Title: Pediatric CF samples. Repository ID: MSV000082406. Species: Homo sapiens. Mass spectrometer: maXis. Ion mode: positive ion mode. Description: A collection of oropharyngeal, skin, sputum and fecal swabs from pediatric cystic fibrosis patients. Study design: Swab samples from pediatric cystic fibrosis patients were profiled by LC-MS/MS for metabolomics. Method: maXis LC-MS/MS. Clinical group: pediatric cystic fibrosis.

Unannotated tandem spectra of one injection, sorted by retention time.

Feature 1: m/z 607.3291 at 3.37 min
{"data": [[157.0629, 8], [158.1060, 7], [173.1258, 13], [205.0831, 8], [230.1125, 12], [233.1432, 7], [240.0944, 8], [249.0864, 7], [249.1429, 7], [258.1028, 18], [265.1391, 29], [267.1553, 59], [270.0623, 8], [271.0469, 8], [280.1360, 7], [293.1316, 19], [295.1510, 20], [296.1527, 10], [298.1437, 8], [309.1699, 8], [318.1207, 8], [337.0988, 38], [357.1922, 7], [365.1329, 100], [366.1429, 17], [367.1674, 12], [491.1593, 7], [605.2170, 72]]}

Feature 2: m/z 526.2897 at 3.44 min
{"data": [[107.0451, 14], [130.0848, 15], [135.0738, 13], [167.0972, 16], [169.0457, 16], [182.0499, 19], [185.1830, 14], [196.1195, 13], [199.0621, 11], [203.1014, 17], [239.0712, 14], [263.1327, 12], [271.0512, 16], [278.1452, 12], [281.1024, 13], [281.1334, 39], [283.1481, 17], [289.0352, 13], [299.1218, 16], [310.0959, 14], [337.1031, 60], [338.1056, 16], [348.0821, 21], [369.1457, 19], [385.1802, 12], [445.2617, 13], [446.4701, 12], [526.2944, 100]]}

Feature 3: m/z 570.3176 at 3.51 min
{"data": [[149.0965, 6], [165.0842, 6], [166.0511, 9], [191.0669, 7], [201.0883, 6], [201.1187, 9], [207.1009, 8], [209.0865, 7], [219.0982, 13], [222.1513, 6], [249.1111, 12], [250.1115, 6], [253.1379, 7], [260.1549, 6], [293.1586, 6], [309.1297, 6], [317.1302, 11], [327.1182, 9], [327.1700, 7], [336.0924, 6], [340.1624, 6], [368.0676, 6], [369.0479, 6], [405.1313, 6], [413.7953, 6], [445.2977, 7], [537.2526, 6], [570.3158, 100]]}

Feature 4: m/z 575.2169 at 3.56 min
{"data": [[129.0990, 15], [131.0661, 7], [135.0667, 8], [149.0574, 9], [207.1341, 7], [243.1338, 16], [245.1011, 8], [246.1527, 7], [249.1140, 7], [254.0029, 7], [261.1084, 27], [262.1124, 9], [265.1393, 14], [280.1253, 9], [305.1258, 9], [320.1417, 7], [329.0888, 8], [337.0983, 67], [337.1450, 10], [338.1025, 10], [339.1116, 8], [351.2198, 10], [353.1476, 7], [365.1329, 100], [366.1374, 15], [433.5258, 7], [573.2101, 8], [575.2104, 65]]}

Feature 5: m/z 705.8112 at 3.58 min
{"data": [[105.0316, 6], [110.0658, 6], [137.0545, 6], [163.0701, 7], [194.1594, 5], [211.1311, 6], [234.1229, 9], [263.1223, 6], [271.1782, 6], [283.1585, 6], [295.1608, 6], [337.0997, 6], [365.1323, 100], [366.1404, 19], [367.1740, 7], [372.1798, 6], [381.1205, 6], [389.1225, 10], [394.1075, 5], [410.2293, 5], [421.2048, 5], [442.1383, 5], [459.1223, 6], [467.9440, 7], [533.2335, 6], [598.2520, 7], [703.2263, 8], [704.2872, 6]]}

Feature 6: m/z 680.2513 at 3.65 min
{"data": [[227.1623, 2], [249.1131, 4], [337.1008, 44], [338.1075, 10], [365.1340, 100], [366.1378, 21], [367.1395, 3], [367.1635, 3]]}

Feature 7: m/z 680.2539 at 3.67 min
{"data": [[337.1029, 49], [338.1062, 8], [351.1833, 2], [365.1340, 100], [366.1372, 20], [367.1415, 3], [367.2057, 3]]}

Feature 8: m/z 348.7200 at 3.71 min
{"data": [[99.0759, 40], [105.0284, 44], [110.0439, 29], [120.0756, 35], [127.0707, 65], [130.0821, 39], [133.0288, 38], [133.0798, 46], [135.1137, 30], [138.0432, 35], [157.1289, 32], [160.0348, 100], [177.0573, 35], [185.0661, 31], [192.0726, 34], [198.1264, 39], [215.0175, 52], [223.0752, 35], [227.0869, 34], [241.0803, 44], [243.0569, 34], [251.0739, 35], [251.1530, 33], [254.1319, 29], [269.0816, 29], [294.1894, 34], [295.1772, 32], [330.1882, 30]]}

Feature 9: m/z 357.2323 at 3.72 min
{"data": [[105.0287, 46], [113.0521, 5], [123.0393, 8], [133.0803, 8], [136.9214, 5], [137.0919, 6], [141.0660, 5], [163.0733, 100], [174.0949, 5], [178.9995, 6], [191.0818, 5], [192.0288, 4], [197.1322, 6], [199.0474, 6], [200.9452, 6], [212.9285, 6], [215.0208, 19], [229.0315, 5], [233.0276, 8], [233.0577, 5], [238.0333, 6], [240.0651, 8], [251.0861, 5], [256.0439, 5], [315.0499, 7], [336.0944, 5], [355.1668, 8], [355.2787, 15]]}

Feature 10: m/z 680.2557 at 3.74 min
{"data": [[243.0899, 2], [337.1026, 51], [338.1042, 10], [365.0954, 2], [365.1342, 100], [366.1388, 22], [367.2094, 3]]}

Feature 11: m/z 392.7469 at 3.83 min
{"data": [[83.0429, 60], [89.0549, 82], [119.0816, 62], [121.0954, 51], [123.1122, 100], [147.0399, 57], [149.0955, 53], [161.0900, 63], [169.0966, 52], [171.0774, 91], [181.0486, 58], [201.1340, 64], [237.1235, 57], [238.1049, 96], [243.1886, 57], [251.1388, 54], [262.1395, 67], [265.0835, 52], [267.1438, 51], [268.0819, 54], [271.0634, 83], [271.1219, 69], [285.2110, 66], [309.1567, 55], [315.0145, 75], [362.0645, 54], [369.1342, 56], [377.1839, 57]]}

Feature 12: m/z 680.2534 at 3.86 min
{"data": [[337.1014, 42], [338.1046, 8], [365.1317, 100], [366.1362, 27], [367.1326, 4], [367.2039, 4]]}

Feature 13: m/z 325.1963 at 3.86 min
{"data": [[85.0217, 10], [91.0454, 7], [97.0971, 8], [111.0441, 7], [130.0723, 8], [136.9989, 7], [145.0532, 8], [147.1096, 8], [149.0503, 10], [160.0452, 7], [163.0834, 8], [167.0171, 8], [171.1133, 10], [181.0417, 10], [191.1974, 7], [198.0741, 12], [203.0389, 9], [203.1054, 7], [215.0197, 14], [216.0314, 8], [235.0405, 7], [235.0973, 11], [244.9539, 7], [245.1082, 7], [258.1270, 7], [262.0473, 7], [267.0948, 8], [325.1952, 100]]}

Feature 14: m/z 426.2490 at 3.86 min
{"data": [[89.0559, 47], [116.0890, 22], [133.0842, 68], [135.1114, 28], [144.0705, 22], [149.0567, 40], [149.0921, 26], [167.0670, 100], [168.0656, 21], [175.0957, 22], [177.1106, 81], [180.1012, 33], [180.9865, 51], [219.0941, 23], [221.1308, 37], [232.1331, 23], [249.1455, 24], [250.1510, 30], [283.1736, 65], [301.0965, 23], [307.0927, 24], [309.1103, 24], [317.0866, 28], [350.1982, 24], [353.1834, 26], [380.1933, 25], [403.2029, 23], [426.2471, 39]]}

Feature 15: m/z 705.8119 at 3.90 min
{"data": [[77.0327, 3], [110.0686, 3], [163.0689, 4], [182.0823, 5], [183.0802, 3], [190.1194, 4], [252.8146, 3], [260.0913, 5], [262.1172, 9], [295.1624, 16], [331.1310, 3], [345.1657, 4], [359.1929, 3], [365.1341, 100], [365.1889, 6], [366.1424, 29], [367.2069, 10], [370.0841, 5], [391.1648, 5], [394.1816, 6], [401.1183, 4], [472.6974, 4], [513.2399, 3], [517.2207, 4], [546.2402, 4], [579.3032, 3], [615.2727, 10], [703.7171, 4]]}

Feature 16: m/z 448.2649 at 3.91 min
{"data": [[89.0546, 11], [102.0477, 8], [102.0653, 10], [111.0738, 13], [133.0805, 39], [134.0822, 18], [135.0517, 9], [136.0700, 8], [144.0769, 8], [166.0798, 13], [177.1118, 34], [181.0444, 8], [189.0438, 9], [211.0951, 8], [219.1257, 12], [221.1343, 8], [236.0328, 62], [237.0361, 11], [239.0720, 9], [246.0762, 9], [261.1051, 18], [263.0733, 9], [283.1743, 16], [337.1005, 9], [370.0809, 100], [393.2100, 9], [395.2547, 8], [446.2255, 9]]}

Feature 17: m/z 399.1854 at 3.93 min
{"data": [[107.0466, 3], [117.0690, 2], [137.0406, 4], [173.0639, 6], [173.0970, 3], [175.0802, 4], [185.0966, 3], [191.0737, 11], [193.0674, 21], [194.0716, 6], [195.0666, 3], [205.1070, 3], [209.0492, 3], [211.0897, 50], [212.0943, 5], [213.0763, 4], [229.0893, 100], [230.0894, 24], [231.0868, 5], [245.0647, 6], [247.0998, 56], [248.1025, 16], [249.0979, 10], [263.0744, 4], [337.1700, 3], [337.2052, 3], [381.1775, 15], [397.2135, 5]]}

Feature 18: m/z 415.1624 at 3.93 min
{"data": [[81.0634, 2], [99.0407, 3], [100.0732, 5], [107.0446, 4], [133.0245, 2], [153.0215, 3], [181.0442, 2], [189.0390, 7], [191.0312, 2], [207.0512, 4], [209.0445, 16], [211.0798, 6], [227.0554, 24], [228.0616, 4], [229.0881, 5], [233.0762, 4], [237.0627, 2], [245.0665, 100], [246.0706, 8], [263.0769, 63], [264.0758, 5], [281.0832, 4], [307.1269, 3], [415.1611, 4]]}

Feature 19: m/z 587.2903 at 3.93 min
{"data": [[136.0722, 5], [181.0495, 5], [211.0813, 6], [227.0585, 3], [229.0904, 7], [230.0947, 5], [245.0702, 12], [247.1031, 7], [248.1025, 5], [263.0766, 9], [277.1051, 4], [337.1071, 6], [338.1150, 4], [355.2643, 3], [365.1339, 4], [381.1739, 18], [382.1802, 4], [383.1603, 5], [395.1061, 4], [396.1814, 4], [399.1831, 100], [399.2452, 4], [400.1847, 30], [401.1817, 18], [402.1805, 4], [415.1648, 9], [416.1699, 4], [433.1715, 4]]}

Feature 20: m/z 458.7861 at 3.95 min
{"data": [[87.0383, 18], [89.0577, 27], [123.1110, 11], [124.0715, 11], [133.0828, 100], [139.0704, 11], [151.1278, 12], [159.0957, 14], [166.0823, 10], [177.1099, 28], [197.1289, 11], [199.1766, 12], [204.0398, 11], [215.0665, 11], [216.0331, 12], [221.1363, 13], [247.1004, 11], [251.0758, 10], [259.0844, 12], [265.1566, 12], [269.1263, 12], [326.1568, 10], [373.1808, 10], [399.1796, 11], [401.1811, 12], [405.6851, 11], [431.1810, 11], [457.2339, 12]]}

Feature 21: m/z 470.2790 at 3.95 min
{"data": [[89.0548, 57], [133.0823, 100], [134.0829, 11], [144.0745, 14], [146.0950, 9], [177.1096, 55], [178.1095, 13], [223.0502, 9], [224.0570, 11], [239.1492, 13], [243.1507, 8], [246.1226, 10], [261.1072, 22], [263.0750, 18], [281.0877, 11], [283.1711, 32], [299.1105, 10], [309.1890, 10], [337.1099, 9], [350.1707, 14], [395.6770, 9], [432.0104, 10], [434.0009, 8], [467.1903, 9], [467.2544, 19], [467.3058, 9], [468.2870, 9], [470.2849, 17]]}

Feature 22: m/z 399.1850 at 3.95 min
{"data": [[111.0753, 9], [120.0885, 8], [121.0617, 12], [154.9953, 9], [161.9892, 10], [183.0879, 8], [196.0962, 8], [200.1176, 8], [209.0411, 15], [211.0954, 20], [212.0672, 8], [214.1292, 8], [215.0514, 8], [223.0193, 8], [227.0300, 8], [227.0561, 29], [229.0908, 50], [230.0865, 11], [231.0859, 14], [245.0673, 100], [247.0981, 25], [248.0980, 8], [263.0760, 41], [268.0982, 10], [303.1806, 11], [379.1739, 8], [391.6671, 8], [397.2194, 8]]}

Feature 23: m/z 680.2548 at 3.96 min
{"data": [[337.1028, 47], [338.1071, 10], [365.1345, 100], [365.1935, 4], [366.1391, 23], [367.1398, 5]]}

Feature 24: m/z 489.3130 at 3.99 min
{"data": [[89.0546, 15], [89.0931, 3], [102.0621, 4], [105.0272, 3], [107.0453, 3], [111.0783, 3], [124.0741, 3], [133.0818, 100], [134.0869, 4], [146.0918, 5], [157.0845, 3], [166.0860, 4], [173.0741, 3], [177.1095, 32], [219.1241, 3], [221.1384, 8], [223.1316, 5], [229.1554, 3], [265.1624, 5], [282.1451, 2], [283.1771, 7], [284.1723, 3], [309.1896, 3], [337.1071, 3], [343.1051, 3], [385.2084, 3], [397.1007, 3], [409.6902, 3]]}

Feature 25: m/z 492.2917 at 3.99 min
{"data": [[89.0545, 41], [102.0644, 10], [107.0455, 11], [125.0932, 7], [133.0593, 9], [133.0827, 100], [144.0739, 11], [168.1083, 7], [175.0895, 13], [177.1091, 55], [187.1085, 22], [188.1058, 12], [199.1201, 7], [221.1382, 9], [233.0777, 7], [239.1468, 12], [244.1543, 7], [279.1190, 8], [281.1530, 19], [283.1781, 26], [309.1648, 9], [346.1964, 7], [349.1830, 10], [396.2258, 7], [427.7515, 8], [449.2499, 7], [453.0859, 7], [489.2123, 8]]}

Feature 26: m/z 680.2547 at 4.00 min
{"data": [[337.1026, 44], [337.1967, 2], [338.1070, 8], [365.1336, 100], [365.1927, 2], [366.1368, 24], [367.1344, 3]]}

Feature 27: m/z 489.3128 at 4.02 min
{"data": [[89.0559, 11], [132.1012, 6], [133.0806, 13], [177.1063, 14], [181.0482, 15], [191.0682, 9], [205.1038, 8], [207.0428, 8], [221.1324, 7], [230.0676, 10], [233.0726, 16], [234.0775, 12], [237.1348, 10], [251.0799, 6], [269.0836, 18], [277.1364, 10], [279.0703, 100], [279.1151, 16], [279.1497, 15], [280.0703, 21], [280.1161, 7], [281.0733, 14], [281.1286, 7], [285.0638, 7], [388.1236, 8], [443.1548, 15], [470.2696, 7], [487.1615, 7]]}

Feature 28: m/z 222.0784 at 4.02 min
{"data": [[76.9941, 3], [77.0315, 4], [91.0544, 4], [105.0295, 85], [106.0333, 6], [121.0300, 5], [123.0261, 3], [129.0388, 3], [145.0106, 4], [147.0447, 5], [149.0549, 8], [163.0224, 13], [165.0557, 4], [165.1203, 3], [181.0320, 31], [182.0305, 3], [183.0388, 6], [186.0219, 4], [189.0355, 4], [190.0379, 3], [195.0681, 3], [198.0356, 3], [199.0415, 100], [199.1263, 4], [200.0441, 14], [201.0412, 17], [203.0626, 3], [207.0469, 6]]}

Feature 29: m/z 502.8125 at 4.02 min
{"data": [[133.0825, 28], [146.0915, 4], [149.0550, 3], [175.0957, 4], [177.1079, 6], [181.0433, 3], [215.0213, 11], [221.1326, 6], [233.0273, 4], [233.0770, 29], [249.0425, 5], [267.0517, 33], [283.1714, 4], [285.0627, 55], [290.0310, 4], [291.1198, 6], [291.1501, 4], [293.0941, 5], [293.1348, 3], [295.0461, 90], [295.1125, 4], [295.1463, 12], [296.0493, 6], [299.0426, 7], [313.0574, 100], [314.0572, 9], [459.1312, 11], [501.2075, 8]]}

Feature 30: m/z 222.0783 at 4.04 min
{"data": [[77.0354, 5], [101.0192, 3], [102.0178, 2], [103.0197, 6], [105.0292, 39], [106.0310, 7], [137.0421, 3], [145.0088, 2], [147.0461, 4], [148.0484, 3], [149.0556, 21], [163.0199, 10], [165.0279, 2], [165.0606, 5], [173.0169, 5], [181.0301, 17], [182.0358, 4], [184.0314, 2], [191.0742, 2], [192.0846, 3], [199.0421, 100], [199.0744, 3], [200.0452, 18], [201.0399, 13], [203.0339, 3], [207.0467, 5], [208.0453, 2]]}

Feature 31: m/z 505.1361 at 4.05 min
{"data": [[105.0290, 6], [149.0555, 10], [155.0187, 4], [160.9869, 14], [178.9980, 14], [181.0366, 6], [197.0091, 29], [215.0187, 100], [216.0217, 12], [233.0300, 11], [233.0779, 13], [241.0369, 4], [249.0411, 14], [267.0513, 64], [268.0532, 14], [278.0648, 4], [285.0633, 98], [286.0659, 17], [293.1352, 7], [295.0461, 71], [295.1485, 27], [295.1839, 7], [296.0493, 9], [296.1534, 5], [298.0226, 5], [313.0569, 70], [314.0588, 8], [329.0537, 4]]}

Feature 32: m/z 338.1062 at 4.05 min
{"data": [[100.9860, 4], [105.0286, 61], [106.0317, 11], [107.0344, 4], [145.0122, 11], [149.0542, 14], [160.9859, 20], [161.9884, 11], [163.0044, 6], [163.0241, 12], [164.9792, 8], [178.9981, 29], [181.0356, 15], [183.9959, 6], [197.0097, 32], [198.0119, 13], [199.0125, 7], [199.0401, 8], [207.0486, 7], [215.0191, 100], [216.0232, 11], [224.0318, 4], [225.0625, 6], [234.0352, 4], [267.0459, 6], [268.0489, 6], [271.0446, 5], [285.0602, 16]]}

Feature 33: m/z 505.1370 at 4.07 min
{"data": [[95.0822, 8], [160.9874, 16], [178.9994, 12], [181.0427, 9], [197.0071, 24], [207.0588, 8], [215.0197, 100], [233.0302, 12], [233.0771, 19], [241.0382, 9], [249.0387, 27], [249.1474, 12], [250.0417, 11], [267.0525, 54], [267.1588, 7], [279.0694, 8], [285.0639, 79], [286.0692, 12], [293.1364, 12], [294.1673, 10], [295.0505, 44], [295.1518, 41], [296.1529, 14], [308.0912, 11], [313.0565, 34], [314.0600, 8], [316.0341, 7], [380.1466, 8]]}

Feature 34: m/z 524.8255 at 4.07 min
{"data": [[84.0774, 8], [89.0543, 11], [90.0587, 8], [102.0682, 10], [133.0833, 24], [149.0553, 9], [154.0596, 7], [166.0883, 7], [177.1071, 22], [178.1115, 7], [181.0468, 100], [185.0794, 19], [199.0619, 19], [199.1282, 21], [201.1613, 7], [210.1084, 9], [221.1355, 16], [268.0797, 8], [269.0920, 7], [277.1138, 7], [309.1941, 8], [313.1750, 8], [315.1454, 8], [331.0410, 8], [355.2628, 9], [506.2790, 7], [512.2554, 8], [523.2664, 17]]}

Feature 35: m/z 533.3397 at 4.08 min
{"data": [[87.0387, 40], [89.0553, 31], [133.0825, 100], [136.0679, 11], [166.0833, 22], [175.0931, 15], [177.1090, 44], [179.0911, 12], [215.1363, 10], [221.1345, 52], [233.0744, 20], [239.1491, 16], [265.1664, 13], [273.1482, 13], [283.1691, 19], [285.0674, 11], [301.6944, 10], [304.0707, 10], [321.1674, 27], [323.1438, 19], [324.1315, 14], [325.1285, 19], [325.2010, 24], [337.1015, 18], [413.0973, 11], [431.7285, 10], [516.3143, 19], [531.2941, 15]]}

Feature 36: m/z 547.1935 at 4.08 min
{"data": [[156.0734, 5], [181.0457, 2], [233.0778, 11], [337.1032, 100], [338.1067, 18], [339.1106, 2]]}

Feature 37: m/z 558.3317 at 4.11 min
{"data": [[89.0543, 26], [124.0792, 12], [131.0688, 24], [133.0815, 100], [144.0725, 22], [147.1122, 13], [149.0565, 19], [155.0970, 16], [166.0850, 28], [175.0869, 19], [177.1104, 97], [178.1122, 13], [179.1169, 13], [184.0708, 23], [195.1197, 21], [220.1222, 13], [221.1360, 17], [223.1249, 12], [257.0912, 14], [283.1727, 34], [327.2011, 19], [337.1036, 29], [349.1930, 19], [351.1833, 16], [351.2245, 14], [399.6526, 12], [408.1192, 16], [556.2813, 16]]}

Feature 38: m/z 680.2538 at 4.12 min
{"data": [[335.1805, 2], [337.1026, 39], [338.1046, 8], [351.2084, 3], [365.1337, 100], [366.1349, 24], [367.1422, 5]]}

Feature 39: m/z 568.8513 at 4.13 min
{"data": [[89.0553, 28], [97.0280, 9], [117.0854, 9], [133.0595, 9], [133.0813, 73], [134.0851, 10], [175.0914, 29], [177.1098, 100], [178.1164, 13], [199.1218, 12], [201.1139, 21], [210.1062, 10], [221.1434, 31], [278.1639, 9], [283.1711, 10], [309.1841, 9], [311.2002, 13], [337.1024, 30], [342.2385, 12], [353.0461, 9], [359.2083, 9], [391.1880, 10], [395.2405, 10], [409.2465, 10], [445.2709, 16], [532.3063, 9], [567.2628, 12], [567.3174, 29]]}

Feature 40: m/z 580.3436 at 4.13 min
{"data": [[89.0523, 35], [133.0814, 100], [134.0846, 9], [144.0735, 10], [166.0870, 20], [175.0936, 15], [177.1081, 76], [188.0997, 11], [219.1190, 14], [221.1379, 25], [239.1431, 13], [254.1411, 16], [265.1376, 12], [265.1569, 11], [267.1540, 45], [268.1608, 10], [283.1728, 21], [327.2027, 16], [337.0996, 43], [353.2309, 11], [365.1317, 23], [366.1364, 10], [367.1354, 11], [371.2251, 10], [560.8535, 8], [562.3625, 13], [571.8229, 8], [577.3007, 8]]}

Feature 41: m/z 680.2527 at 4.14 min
{"data": [[337.1020, 45], [338.1027, 13], [365.1337, 100], [366.1362, 25], [367.1391, 3]]}

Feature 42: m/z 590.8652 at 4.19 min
{"data": [[89.0549, 5], [114.0519, 5], [133.0827, 9], [133.1053, 6], [149.0551, 6], [152.0362, 5], [177.1090, 20], [189.0464, 5], [221.1341, 6], [233.0741, 9], [237.9763, 5], [249.1436, 10], [277.1015, 100], [277.1406, 12], [278.1039, 24], [337.1073, 19], [340.1759, 6], [343.2006, 8], [347.1806, 6], [365.1329, 53], [365.1941, 8], [366.1412, 6], [463.7968, 5], [466.1745, 5], [496.7107, 5], [588.2761, 5], [588.3377, 6], [589.2238, 7]]}

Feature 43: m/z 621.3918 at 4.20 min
{"data": [[89.0548, 14], [131.0668, 13], [133.0816, 100], [155.0946, 9], [161.1086, 12], [167.0654, 10], [177.1097, 69], [183.0604, 14], [197.0780, 9], [221.1341, 11], [239.1498, 24], [243.1470, 15], [265.1644, 9], [277.1047, 57], [279.1728, 10], [283.1727, 9], [295.6920, 10], [305.1352, 38], [309.1731, 12], [337.1017, 53], [355.1140, 9], [365.1378, 15], [394.1190, 10], [397.2437, 11], [500.2079, 10], [565.2269, 10], [612.8908, 14], [619.3561, 12]]}

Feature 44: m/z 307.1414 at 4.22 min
{"data": [[105.0660, 2], [155.0344, 11], [173.0464, 8], [191.0555, 35], [192.0606, 4], [209.0658, 100], [210.0731, 3], [227.0799, 6]]}

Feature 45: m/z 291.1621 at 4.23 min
{"data": [[81.0663, 3], [99.0378, 3], [151.1076, 3], [155.0322, 4], [157.0663, 6], [158.0692, 3], [167.0629, 3], [175.0776, 19], [176.0805, 10], [191.0552, 7], [193.0885, 100], [194.0893, 28], [195.0862, 14], [208.9630, 3], [209.0656, 14], [210.0718, 3], [213.1036, 4], [215.0166, 4], [215.0665, 3], [218.1016, 3], [231.1094, 5], [233.1138, 5], [255.1440, 7], [256.1432, 5], [257.1391, 4], [273.1572, 3], [274.1512, 3], [275.1564, 3]]}

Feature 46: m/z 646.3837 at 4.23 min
{"data": [[89.0545, 27], [109.0555, 5], [133.0818, 71], [144.0719, 13], [149.0564, 100], [150.0550, 5], [166.0921, 8], [177.1111, 35], [178.1111, 7], [199.1237, 5], [239.1486, 5], [241.1308, 8], [243.1499, 5], [253.1732, 5], [265.1586, 9], [283.1729, 15], [305.1420, 6], [310.2047, 6], [315.1174, 8], [329.1837, 6], [335.1819, 19], [337.1025, 83], [365.1344, 5], [397.2462, 5], [399.2558, 6], [432.2873, 6], [462.6563, 5], [646.3819, 6]]}

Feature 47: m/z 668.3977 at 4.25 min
{"data": [[89.0554, 29], [117.0886, 17], [133.0842, 100], [144.0761, 14], [161.1133, 15], [166.0860, 46], [175.0968, 18], [177.1091, 69], [219.1168, 31], [221.1397, 40], [243.1451, 19], [247.1383, 15], [265.1631, 15], [283.1741, 23], [323.1443, 14], [327.2038, 19], [331.1699, 15], [337.1022, 41], [351.1740, 17], [351.2097, 41], [353.0741, 24], [353.1952, 16], [353.2137, 17], [355.2802, 19], [365.1311, 18], [431.2701, 13], [485.2772, 15], [659.3670, 20]]}

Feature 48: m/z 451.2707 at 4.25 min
{"data": [[80.0480, 11], [89.0547, 23], [109.0979, 8], [117.0852, 8], [131.0816, 15], [133.0814, 71], [147.0781, 9], [149.0533, 10], [159.0950, 8], [177.1086, 40], [180.0968, 9], [211.1307, 12], [240.1010, 11], [243.1494, 9], [283.1724, 10], [292.1673, 9], [337.1003, 10], [355.1327, 11], [355.2598, 11], [397.2160, 10], [425.6688, 9], [430.3327, 20], [431.2697, 37], [431.3287, 12], [432.2666, 10], [433.1137, 10], [449.2521, 31], [451.2683, 100]]}

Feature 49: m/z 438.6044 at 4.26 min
{"data": [[123.1148, 35], [132.1032, 32], [143.1079, 35], [177.1080, 30], [187.0752, 31], [213.1102, 33], [231.0891, 31], [243.0741, 37], [267.0307, 33], [267.1551, 43], [269.1270, 37], [280.0692, 30], [299.1635, 53], [303.1490, 32], [303.1844, 32], [313.1906, 31], [321.1670, 52], [337.1006, 100], [343.1725, 39], [345.1409, 30], [351.1057, 31], [353.0874, 35], [354.1754, 31], [361.1926, 31], [377.1396, 30], [380.0900, 30], [383.1256, 30], [436.2733, 41]]}

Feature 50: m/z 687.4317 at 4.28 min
{"data": [[89.0545, 13], [133.0825, 100], [133.1659, 11], [151.0698, 14], [159.0976, 12], [166.0839, 21], [177.1107, 55], [187.0940, 11], [188.1001, 20], [216.1198, 13], [221.1414, 19], [232.1243, 12], [237.1288, 11], [243.1483, 13], [277.1124, 18], [281.1337, 14], [283.1784, 13], [299.1077, 13], [325.1999, 15], [337.1073, 12], [345.1524, 11], [387.2221, 12], [432.2795, 14], [463.0895, 11], [526.3027, 11], [541.3151, 11], [571.7357, 11], [685.8530, 12]]}

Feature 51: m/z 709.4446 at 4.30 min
{"data": [[107.0464, 8], [117.0861, 5], [133.0422, 3], [133.0827, 17], [134.0872, 4], [149.0506, 4], [157.0824, 3], [166.0814, 4], [177.1098, 31], [188.0958, 4], [210.1080, 4], [219.1199, 3], [221.1346, 8], [243.1517, 6], [265.1614, 3], [281.1476, 9], [289.1479, 4], [327.1951, 5], [365.1345, 100], [366.1361, 19], [367.1396, 7], [367.2162, 4], [394.1946, 3], [395.1667, 4], [399.0955, 4], [670.3932, 3], [703.3917, 5], [709.4477, 6]]}
